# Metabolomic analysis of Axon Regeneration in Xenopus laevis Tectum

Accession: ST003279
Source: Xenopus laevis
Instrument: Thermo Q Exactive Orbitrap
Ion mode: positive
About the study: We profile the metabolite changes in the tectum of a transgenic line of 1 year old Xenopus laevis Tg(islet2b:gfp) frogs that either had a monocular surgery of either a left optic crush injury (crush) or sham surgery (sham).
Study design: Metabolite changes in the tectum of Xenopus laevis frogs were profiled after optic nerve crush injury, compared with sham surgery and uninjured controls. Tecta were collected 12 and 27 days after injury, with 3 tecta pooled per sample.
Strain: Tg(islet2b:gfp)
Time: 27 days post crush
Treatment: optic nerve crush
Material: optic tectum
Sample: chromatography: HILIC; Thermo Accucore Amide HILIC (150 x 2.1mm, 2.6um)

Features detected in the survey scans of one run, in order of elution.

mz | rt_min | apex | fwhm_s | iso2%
141.138 | 2.58 | 3.2e5 | 4 | -
130.159 | 2.58 | 3.2e5 | 4 | -
182.129 | 2.58 | 3.2e5 | 4 | -
324.150 | 2.58 | 3.1e5 | 4 | -
277.104 | 2.58 | 3.0e5 | 3 | -
701.391 | 2.58 | 3.0e5 | 4 | -
657.365 | 2.58 | 2.9e5 | 4 | -
620.436 | 2.58 | 2.9e5 | 4 | -
824.483 | 2.58 | 2.9e5 | 4 | -
391.192 | 2.58 | 2.9e5 | 4 | -
736.431 | 2.58 | 2.8e5 | 4 | -
692.405 | 2.58 | 2.8e5 | 4 | -
569.313 | 2.58 | 2.8e5 | 4 | -
525.287 | 2.58 | 2.8e5 | 4 | -
801.387 | 2.58 | 2.8e5 | 3 | -
713.334 | 2.58 | 2.8e5 | 4 | -
576.409 | 2.58 | 2.7e5 | 4 | -
613.339 | 2.58 | 2.7e5 | 4 | -
481.261 | 2.58 | 2.7e5 | 4 | -
153.138 | 2.58 | 2.7e5 | 4 | -
757.361 | 2.58 | 2.6e5 | 3 | -
845.413 | 2.58 | 2.6e5 | 3 | -
597.339 | 2.58 | 2.6e5 | 3 | -
296.294 | 2.58 | 2.5e5 | 3 | -
136.112 | 2.58 | 2.5e5 | 3 | -
532.383 | 2.58 | 2.5e5 | 4 | -
119.118 | 2.58 | 2.5e5 | 3 | -
169.133 | 2.58 | 2.5e5 | 3 | -
156.042 | 2.58 | 2.5e5 | 4 | -
196.144 | 2.58 | 2.4e5 | 4 | -
348.210 | 2.58 | 2.4e5 | 4 | -
685.391 | 2.58 | 2.4e5 | 3 | -
641.365 | 2.58 | 2.4e5 | 3 | -
553.313 | 2.58 | 2.4e5 | 3 | -
648.379 | 2.58 | 2.3e5 | 4 | -
604.353 | 2.58 | 2.3e5 | 4 | -
203.175 | 2.58 | 2.3e5 | 3 | -
215.125 | 2.58 | 2.3e5 | 4 | -
133.076 | 2.58 | 2.3e5 | 3 | -
256.175 | 2.58 | 2.3e5 | 4 | -
195.099 | 2.58 | 2.2e5 | 4 | -
342.336 | 2.58 | 2.2e5 | 3 | -
437.235 | 2.58 | 2.2e5 | 4 | -
359.222 | 2.58 | 2.2e5 | 4 | -
352.182 | 2.58 | 2.2e5 | 3 | -
127.123 | 2.58 | 2.2e5 | 3 | -
625.282 | 2.58 | 2.1e5 | 3 | -
313.198 | 2.58 | 2.1e5 | 4 | -
94.066 | 2.58 | 2.1e5 | 4 | -
669.308 | 2.58 | 2.1e5 | 3 | -
233.078 | 2.58 | 2.1e5 | 4 | -
349.183 | 2.58 | 2.0e5 | 4 | -
664.461 | 2.58 | 2.0e5 | 4 | -
140.068 | 2.58 | 2.0e5 | 3 | -
114.128 | 2.58 | 2.0e5 | 4 | -
129.102 | 2.58 | 2.0e5 | 4 | -
312.289 | 2.58 | 2.0e5 | 3 | -
106.065 | 2.58 | 1.9e5 | 4 | -
488.357 | 2.58 | 1.9e5 | 4 | -
108.081 | 2.58 | 1.9e5 | 4 | -
393.208 | 2.58 | 1.9e5 | 4 | -
202.180 | 2.58 | 1.8e5 | 3 | -
212.149 | 2.58 | 1.8e5 | 4 | -
226.951 | 2.58 | 1.8e5 | 4 | -
745.418 | 2.58 | 1.8e5 | 4 | -
708.488 | 2.58 | 1.8e5 | 4 | -
90.977 | 2.58 | 1.7e5 | 6 | -
251.185 | 2.58 | 1.7e5 | 4 | -
371.091 | 2.58 | 1.7e5 | 3 | -
160.133 | 2.58 | 1.7e5 | 4 | -
224.175 | 2.58 | 1.7e5 | 3 | -
219.149 | 2.58 | 1.7e5 | 3 | -
348.325 | 2.58 | 1.6e5 | 3 | -
308.242 | 2.58 | 1.6e5 | 4 | -
331.208 | 2.58 | 1.6e5 | 3 | -
144.138 | 2.58 | 1.6e5 | 4 | -
155.144 | 2.58 | 1.5e5 | 4 | -
314.305 | 2.58 | 1.5e5 | 4 | -
368.424 | 2.58 | 1.5e5 | 5 | -
697.360 | 2.58 | 1.5e5 | 4 | -
330.311 | 2.58 | 1.5e5 | 4 | -
358.227 | 2.58 | 1.4e5 | 4 | -
195.122 | 2.58 | 1.4e5 | 4 | -
560.327 | 2.58 | 1.4e5 | 4 | -
393.285 | 2.58 | 1.4e5 | 3 | -
122.096 | 2.58 | 1.4e5 | 4 | -
176.139 | 2.58 | 1.4e5 | 4 | -
729.417 | 2.58 | 1.3e5 | 3 | -
188.164 | 2.58 | 1.3e5 | 4 | -
99.092 | 2.58 | 1.3e5 | 3 | -
193.133 | 2.58 | 1.3e5 | 4 | -
702.499 | 2.58 | 1.3e5 | 4 | -
389.177 | 2.58 | 1.3e5 | 4 | -
255.156 | 2.58 | 1.3e5 | 4 | -
158.154 | 2.58 | 1.3e5 | 4 | -
196.206 | 2.58 | 1.3e5 | 4 | -
87.092 | 2.58 | 1.3e5 | 3 | -
272.185 | 2.58 | 1.3e5 | 4 | -
509.287 | 2.58 | 1.2e5 | 5 | -
653.334 | 2.58 | 1.2e5 | 4 | -
581.256 | 2.58 | 1.2e5 | 3 | -
374.341 | 2.58 | 1.2e5 | 3 | -
805.418 | 2.58 | 1.2e5 | 4 | -
228.232 | 2.58 | 1.2e5 | 4 | -
372.243 | 2.58 | 1.2e5 | 4 | -
785.412 | 2.58 | 1.2e5 | 4 | -
150.128 | 2.58 | 1.2e5 | 4 | -
773.444 | 2.58 | 1.2e5 | 3 | -
101.108 | 2.58 | 1.2e5 | 4 | -
388.393 | 2.58 | 1.2e5 | 3 | -
387.086 | 2.58 | 1.2e5 | 4 | -
336.237 | 2.58 | 1.2e5 | 3 | -
767.454 | 2.58 | 1.2e5 | 4 | -
679.402 | 2.58 | 1.2e5 | 4 | -
723.428 | 2.58 | 1.1e5 | 3 | -
131.118 | 2.58 | 1.1e5 | 4 | -
414.214 | 2.58 | 1.1e5 | 4 | -
182.190 | 2.58 | 1.1e5 | 4 | -
116.143 | 2.58 | 1.1e5 | 4 | -
158.964 | 2.58 | 1.1e5 | 6 | -
186.148 | 2.58 | 1.1e5 | 3 | -
270.279 | 2.58 | 1.1e5 | 4 | -
222.170 | 2.58 | 1.1e5 | 4 | -
301.075 | 2.58 | 1.1e5 | 4 | -
180.059 | 2.58 | 1.1e5 | 4 | -
375.196 | 2.58 | 1.1e5 | 3 | -
174.149 | 2.58 | 1.0e5 | 6 | -
330.315 | 2.58 | 1.0e5 | 3 | -
114.105 | 2.58 | 1.0e5 | 4 | -
289.141 | 2.58 | 1.0e5 | 5 | -
221.186 | 2.58 | 1.0e5 | 6 | -
240.180 | 2.58 | 1.0e5 | 4 | -
318.292 | 2.58 | 1.0e5 | 4 | -
609.308 | 2.58 | 1.0e5 | 4 | -
527.310 | 2.58 | 1.0e5 | 4 | -
117.102 | 2.58 | 1.0e5 | 3 | -
635.375 | 2.58 | 1.0e5 | 4 | -
155.154 | 2.58 | 1.0e5 | 3 | -
565.282 | 2.58 | 1.0e5 | 3 | -
405.053 | 2.58 | 1.0e5 | 4 | -
194.129 | 2.58 | 1.0e5 | 5 | -
228.268 | 2.58 | 9.9e4 | 3 | -
414.336 | 2.58 | 9.7e4 | 4 | -
280.299 | 2.58 | 9.6e4 | 3 | -
318.278 | 2.58 | 9.5e4 | 6 | -
216.195 | 2.58 | 9.5e4 | 4 | -
521.256 | 2.58 | 9.4e4 | 4 | -
106.086 | 2.58 | 9.4e4 | 4 | -
479.358 | 2.58 | 9.3e4 | 4 | -
752.514 | 2.58 | 9.2e4 | 4 | -
581.365 | 2.58 | 9.1e4 | 4 | -
312.362 | 2.58 | 9.1e4 | 4 | -
421.316 | 2.58 | 9.0e4 | 4 | -
268.211 | 2.58 | 9.0e4 | 4 | -
120.081 | 2.58 | 9.0e4 | 5 | -
129.139 | 2.58 | 9.0e4 | 5 | -
172.169 | 2.58 | 8.8e4 | 6 | -
614.446 | 2.58 | 8.7e4 | 4 | -
200.166 | 2.58 | 8.7e4 | 5 | -
154.097 | 2.58 | 8.7e4 | 5 | -
178.134 | 2.58 | 8.6e4 | 5 | -
741.386 | 2.58 | 8.6e4 | 4 | -
790.551 | 2.58 | 8.4e4 | 4 | -
326.377 | 2.58 | 8.4e4 | 4 | -
165.138 | 2.58 | 8.3e4 | 3 | -
242.925 | 2.58 | 8.2e4 | 6 | -
173.078 | 2.58 | 8.1e4 | 4 | -
109.076 | 2.58 | 8.1e4 | 5 | -
296.243 | 2.58 | 8.1e4 | 5 | -
284.206 | 2.58 | 8.1e4 | 4 | -
746.524 | 2.58 | 8.1e4 | 4 | -
796.540 | 2.58 | 8.1e4 | 4 | -
537.339 | 2.58 | 8.0e4 | 4 | -
537.230 | 2.58 | 8.0e4 | 4 | -
169.170 | 2.58 | 7.9e4 | 5 | -
495.089 | 2.58 | 7.9e4 | 3 | -
376.356 | 2.58 | 7.9e4 | 6 | -
398.241 | 2.58 | 7.8e4 | 3 | -
811.480 | 2.58 | 7.7e4 | 5 | -
193.181 | 2.58 | 7.6e4 | 6 | -
449.286 | 2.58 | 7.5e4 | 4 | -
741.980 | 2.58 | 7.5e4 | 5 | -
205.191 | 2.58 | 7.4e4 | 6 | -
658.472 | 2.58 | 7.4e4 | 5 | -
452.266 | 2.58 | 7.4e4 | 4 | -
719.465 | 2.58 | 7.4e4 | 4 | -
176.143 | 2.58 | 7.4e4 | 4 | -
200.054 | 2.58 | 7.4e4 | 7 | -
340.320 | 2.58 | 7.3e4 | 4 | -
197.165 | 2.58 | 7.3e4 | 6 | -
444.331 | 2.58 | 7.3e4 | 4 | -
250.201 | 2.58 | 7.3e4 | 5 | -
516.301 | 2.58 | 7.3e4 | 4 | -
625.391 | 2.58 | 7.2e4 | 4 | -
829.439 | 2.58 | 7.2e4 | 4 | -
186.185 | 2.58 | 7.2e4 | 5 | -
764.521 | 2.58 | 7.2e4 | 3 | -
254.284 | 2.58 | 7.2e4 | 4 | -
493.313 | 2.58 | 7.0e4 | 3 | -
482.404 | 2.58 | 7.0e4 | 4 | -
124.087 | 2.58 | 6.9e4 | 6 | -
119.085 | 2.58 | 6.9e4 | 3 | -
465.260 | 2.58 | 6.9e4 | 6 | -
368.352 | 2.58 | 6.8e4 | 4 | -
82.053 | 2.58 | 6.7e4 | 6 | -
148.133 | 2.58 | 6.6e4 | 4 | -
91.055 | 2.58 | 6.6e4 | 6 | -
123.092 | 2.58 | 6.5e4 | 4 | -
272.100 | 2.58 | 6.5e4 | 4 | -
239.148 | 2.58 | 6.4e4 | 5 | -
526.430 | 2.58 | 6.4e4 | 3 | -
855.506 | 2.58 | 6.2e4 | 6 | -
162.127 | 2.58 | 6.2e4 | 5 | -
303.120 | 2.58 | 6.1e4 | 6 | -
449.348 | 2.58 | 6.1e4 | 4 | -
230.165 | 2.58 | 6.0e4 | 5 | -
157.170 | 2.58 | 6.0e4 | 6 | -
272.294 | 2.58 | 6.0e4 | 6 | -
200.201 | 2.58 | 6.0e4 | 4 | -
340.393 | 2.58 | 6.0e4 | 4 | -
328.320 | 2.58 | 6.0e4 | 3 | -
889.438 | 2.58 | 5.9e4 | 5 | -
547.360 | 2.58 | 5.9e4 | 4 | -
375.161 | 2.58 | 5.9e4 | 4 | -
356.315 | 2.58 | 5.9e4 | 7 | -
763.491 | 2.58 | 5.8e4 | 5 | -
270.315 | 2.58 | 5.8e4 | 3 | -
183.149 | 2.58 | 5.8e4 | 7 | -
503.333 | 2.58 | 5.7e4 | 6 | -
204.140 | 2.58 | 5.7e4 | 4 | -
328.232 | 2.58 | 5.6e4 | 4 | -
143.118 | 2.58 | 5.6e4 | 4 | -
438.378 | 2.58 | 5.5e4 | 4 | -
244.227 | 2.58 | 5.5e4 | 4 | -
128.143 | 2.58 | 5.5e4 | 6 | -
294.938 | 2.58 | 5.5e4 | 5 | -
138.043 | 2.58 | 5.4e4 | 5 | -
172.133 | 2.58 | 5.4e4 | 6 | -
320.294 | 2.58 | 5.4e4 | 6 | -
834.576 | 2.58 | 5.3e4 | 4 | -
454.373 | 2.58 | 5.3e4 | 3 | -
242.284 | 2.58 | 5.2e4 | 3 | -
302.284 | 2.58 | 5.2e4 | 4 | -
460.268 | 2.58 | 5.2e4 | 4 | -
449.340 | 2.58 | 5.1e4 | 8 | -
178.122 | 2.58 | 5.1e4 | 6 | -
317.049 | 2.58 | 5.1e4 | 8 | -
124.076 | 2.58 | 5.1e4 | 6 | -
878.603 | 2.58 | 5.1e4 | 7 | -
301.284 | 2.58 | 5.1e4 | 4 | -
214.181 | 2.58 | 5.0e4 | 4 | -
130.123 | 2.58 | 4.9e4 | 6 | -
95.061 | 2.65 | 1.4e5 | 4 | -
81.045 | 2.65 | 9.8e4 | 4 | -
103.095 | 2.65 | 6.9e4 | 4 | -
263.088 | 2.75 | 4.6e5 | 4 | -
585.287 | 2.75 | 4.3e5 | 4 | -
132.102 | 2.75 | 4.2e5 | 4 | -
541.261 | 2.75 | 4.0e5 | 4 | 6
282.315 | 2.75 | 3.9e5 | 4 | -
87.100 | 2.75 | 3.9e5 | 3 | -
75.100 | 2.75 | 3.9e5 | 4 | -
629.313 | 2.75 | 3.8e5 | 4 | -
126.128 | 2.75 | 3.7e5 | 4 | -
497.235 | 2.75 | 3.5e5 | 4 | -
784.488 | 2.75 | 3.4e5 | 4 | 8
673.339 | 2.75 | 3.4e5 | 4 | -
453.209 | 2.75 | 3.4e5 | 4 | -
182.103 | 2.75 | 3.3e5 | 3 | -
717.365 | 2.75 | 3.2e5 | 4 | -
300.325 | 2.75 | 3.1e5 | 4 | -
761.391 | 2.75 | 3.0e5 | 4 | -
256.299 | 2.75 | 2.8e5 | 4 | -
337.146 | 2.75 | 2.8e5 | 4 | -
81.045 | 2.75 | 2.7e5 | 4 | -
409.182 | 2.75 | 2.6e5 | 4 | -
365.156 | 2.75 | 2.6e5 | 4 | -
123.079 | 2.75 | 2.6e5 | 4 | -
344.227 | 2.75 | 2.5e5 | 4 | 26
103.095 | 2.75 | 2.5e5 | 5 | -
205.079 | 2.75 | 2.4e5 | 3 | -
118.123 | 2.75 | 2.4e5 | 4 | -
85.077 | 2.75 | 2.4e5 | 4 | -
316.211 | 2.75 | 2.3e5 | 4 | -
118.086 | 2.75 | 2.2e5 | 4 | -
620.435 | 2.75 | 2.1e5 | 4 | -
305.156 | 2.75 | 2.1e5 | 4 | -
321.130 | 2.75 | 2.1e5 | 4 | -
300.201 | 2.75 | 2.0e5 | 4 | -
154.072 | 2.75 | 2.0e5 | 3 | -
217.104 | 2.75 | 2.0e5 | 4 | -
116.107 | 2.75 | 2.0e5 | 4 | -
692.405 | 2.75 | 1.9e5 | 4 | -
89.116 | 2.75 | 1.9e5 | 5 | -
780.457 | 2.75 | 1.9e5 | 4 | -
277.113 | 2.75 | 1.9e5 | 4 | -
805.418 | 2.75 | 1.9e5 | 4 | -
346.310 | 2.75 | 1.9e5 | 4 | -
130.159 | 2.75 | 1.8e5 | 4 | -
532.383 | 2.75 | 1.8e5 | 4 | -
136.062 | 2.75 | 1.8e5 | 3 | -
597.339 | 2.75 | 1.8e5 | 4 | -
641.365 | 2.75 | 1.7e5 | 4 | -
685.391 | 2.75 | 1.7e5 | 4 | -
569.313 | 2.75 | 1.6e5 | 4 | -
736.431 | 2.75 | 1.6e5 | 4 | -
256.175 | 2.75 | 1.6e5 | 4 | -
324.150 | 2.75 | 1.6e5 | 4 | -
272.258 | 2.75 | 1.6e5 | 4 | -
481.261 | 2.75 | 1.6e5 | 4 | -
553.312 | 2.75 | 1.5e5 | 4 | -
261.130 | 2.75 | 1.4e5 | 4 | -
437.235 | 2.75 | 1.4e5 | 4 | -
868.509 | 2.75 | 1.4e5 | 4 | 8
488.357 | 2.75 | 1.4e5 | 4 | -
196.144 | 2.75 | 1.4e5 | 4 | -
669.308 | 2.75 | 1.3e5 | 4 | -
352.181 | 2.75 | 1.3e5 | 4 | -
296.294 | 2.75 | 1.3e5 | 3 | -
713.334 | 2.75 | 1.3e5 | 4 | -
127.123 | 2.75 | 1.3e5 | 4 | -
277.104 | 2.75 | 1.3e5 | 4 | -
203.175 | 2.75 | 1.3e5 | 4 | -
801.386 | 2.75 | 1.3e5 | 4 | -
106.065 | 2.75 | 1.2e5 | 3 | -
349.182 | 2.75 | 1.2e5 | 4 | -
729.417 | 2.75 | 1.2e5 | 4 | -
845.412 | 2.75 | 1.2e5 | 4 | -
393.208 | 2.75 | 1.2e5 | 4 | -
169.133 | 2.75 | 1.2e5 | 4 | -
757.360 | 2.75 | 1.2e5 | 4 | -
521.335 | 2.75 | 1.2e5 | 4 | -
604.352 | 2.75 | 1.2e5 | 4 | -
625.282 | 2.75 | 1.1e5 | 4 | -
371.091 | 2.75 | 1.1e5 | 4 | -
114.128 | 2.75 | 1.1e5 | 4 | -
452.266 | 2.75 | 1.1e5 | 4 | -
342.336 | 2.75 | 1.0e5 | 4 | -
348.210 | 2.75 | 1.0e5 | 4 | -
433.283 | 2.75 | 9.9e4 | 4 | -
348.325 | 2.75 | 9.8e4 | 4 | -
312.289 | 2.75 | 9.4e4 | 4 | -
196.206 | 2.75 | 9.3e4 | 4 | -
752.514 | 2.75 | 9.3e4 | 4 | -
560.326 | 2.75 | 9.2e4 | 4 | -
99.092 | 2.75 | 9.2e4 | 4 | -
81.988 | 2.75 | 9.2e4 | 4 | -
108.081 | 2.75 | 9.0e4 | 3 | -
224.175 | 2.75 | 8.9e4 | 4 | -
124.087 | 2.75 | 8.9e4 | 4 | -
493.313 | 2.75 | 8.7e4 | 4 | -
279.083 | 2.75 | 8.7e4 | 4 | -
119.118 | 2.75 | 8.6e4 | 4 | -
87.092 | 2.75 | 8.4e4 | 4 | -
133.076 | 2.75 | 8.4e4 | 3 | -
136.112 | 2.75 | 8.3e4 | 4 | -
509.286 | 2.75 | 8.3e4 | 3 | -
331.208 | 2.75 | 8.2e4 | 4 | -
653.334 | 2.75 | 8.2e4 | 4 | -
101.108 | 2.75 | 8.2e4 | 4 | -
202.180 | 2.75 | 8.2e4 | 3 | -
313.198 | 2.75 | 8.2e4 | 4 | -
389.177 | 2.75 | 8.2e4 | 4 | -
308.242 | 2.75 | 8.2e4 | 4 | -
767.454 | 2.75 | 8.1e4 | 4 | -
182.190 | 2.75 | 8.0e4 | 4 | -
789.443 | 2.75 | 7.9e4 | 4 | -
702.498 | 2.75 | 7.7e4 | 4 | -
785.412 | 2.75 | 7.7e4 | 4 | -
388.393 | 2.75 | 7.7e4 | 4 | -
374.341 | 2.75 | 7.7e4 | 3 | -
697.360 | 2.75 | 7.6e4 | 4 | -
577.413 | 2.75 | 7.6e4 | 4 | -
160.133 | 2.75 | 7.6e4 | 3 | -
393.285 | 2.75 | 7.5e4 | 4 | -
368.424 | 2.75 | 7.4e4 | 4 | -
359.222 | 2.75 | 7.4e4 | 3 | -
565.282 | 2.75 | 7.3e4 | 4 | -
773.443 | 2.75 | 7.1e4 | 4 | -
144.138 | 2.75 | 6.9e4 | 4 | -
741.386 | 2.75 | 6.9e4 | 4 | -
889.438 | 2.75 | 6.9e4 | 4 | -
314.305 | 2.75 | 6.9e4 | 4 | -
527.310 | 2.75 | 6.8e4 | 4 | -
679.402 | 2.75 | 6.8e4 | 4 | -
330.315 | 2.75 | 6.7e4 | 4 | -
763.491 | 2.75 | 6.7e4 | 4 | -
155.144 | 2.75 | 6.7e4 | 4 | -
233.078 | 2.75 | 6.6e4 | 4 | -
746.524 | 2.75 | 6.6e4 | 4 | -
122.096 | 2.75 | 6.5e4 | 4 | -
581.256 | 2.75 | 6.5e4 | 4 | -
614.446 | 2.75 | 6.5e4 | 4 | -
723.428 | 2.75 | 6.4e4 | 4 | -
188.164 | 2.75 | 6.4e4 | 4 | -
635.375 | 2.75 | 6.3e4 | 4 | -
216.195 | 2.75 | 6.3e4 | 4 | -
709.491 | 2.75 | 6.2e4 | 4 | -
212.149 | 2.75 | 6.2e4 | 4 | -
158.154 | 2.75 | 6.1e4 | 4 | -
